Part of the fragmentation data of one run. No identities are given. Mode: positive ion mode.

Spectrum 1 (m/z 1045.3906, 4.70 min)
**intense** 207.068,627.246
**moderate** 331.084,351.107,357.142,369.120,474.168,628.248,659.269,660.279,693.232,995.359,1027.375
**faint** 177.058

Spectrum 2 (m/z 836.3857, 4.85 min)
**intense** 527.281
**moderate** 137.059,207.068,275.201,331.082,424.254,528.284,599.301,674.333,675.335,836.384
**faint** 167.072,458.216,529.286

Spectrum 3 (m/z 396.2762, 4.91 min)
**intense** 180.140,254.177,396.275
**moderate** 255.180
**faint** 152.108,168.140,181.141,182.158,209.081,215.147,237.168,249.114,256.185,326.197

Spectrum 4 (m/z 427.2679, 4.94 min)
**intense** 427.267
**moderate** 289.059
**faint** 118.088,123.042,123.081,209.083,223.095,237.112,251.095,267.122,269.140,287.039,367.185,385.189

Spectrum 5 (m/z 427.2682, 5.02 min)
**intense** 427.268
**moderate** 118.088,123.044,145.102,170.087,237.111,425.248
**faint** 149.059,158.086,193.088,295.171,313.073,327.085,341.109

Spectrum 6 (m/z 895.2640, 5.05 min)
**intense** 207.067,331.083
**moderate** 208.070,329.070,351.113,369.119,527.154
**faint** 127.041,147.048,151.077,167.073,175.039,332.088,479.137

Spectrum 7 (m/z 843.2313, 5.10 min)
**intense** 843.231
**moderate** 177.057,343.081,537.138
**faint** 137.058,178.059,207.068,329.086,331.078,340.096,344.086,515.239,538.138,555.149

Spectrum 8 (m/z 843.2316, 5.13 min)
**intense** 843.232
**moderate** 177.055,207.066,343.079,537.138
**faint** 127.039,147.046,178.058,329.086,371.120,425.258,523.216,538.139,555.154

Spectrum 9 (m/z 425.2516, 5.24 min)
**intense** 425.253
**moderate** 177.056,237.111
**faint** 95.087,123.044,137.055,179.070,193.086,210.096,337.072,349.149,351.087,369.100,423.234

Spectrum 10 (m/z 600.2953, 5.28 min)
**intense** 453.243
**moderate** 270.105,275.203,282.154,344.142,350.216,384.173,385.178,454.246,525.264
**faint** 209.155,242.123,368.227,455.244

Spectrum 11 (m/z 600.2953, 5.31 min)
**intense** 453.243
**moderate** 242.122,270.105,275.202,282.154,344.143,350.217,384.173,385.180,454.246,525.263
**faint** 209.155,368.227,455.242

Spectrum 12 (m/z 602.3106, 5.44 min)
**intense** 455.259
**moderate** 170.102,272.121,277.218,352.231,456.261
**faint** 209.155,231.045,273.128,335.206,370.242,457.261,527.280,602.310

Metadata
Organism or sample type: Zea mays
MS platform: maXis
Preparation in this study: Foodomics extraction protocol for silage samples; LC-MS on a maXis QTOF instrument.
This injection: treatment: before ensiling; material: corn silage
Title: Corn silage samples 2017-2018
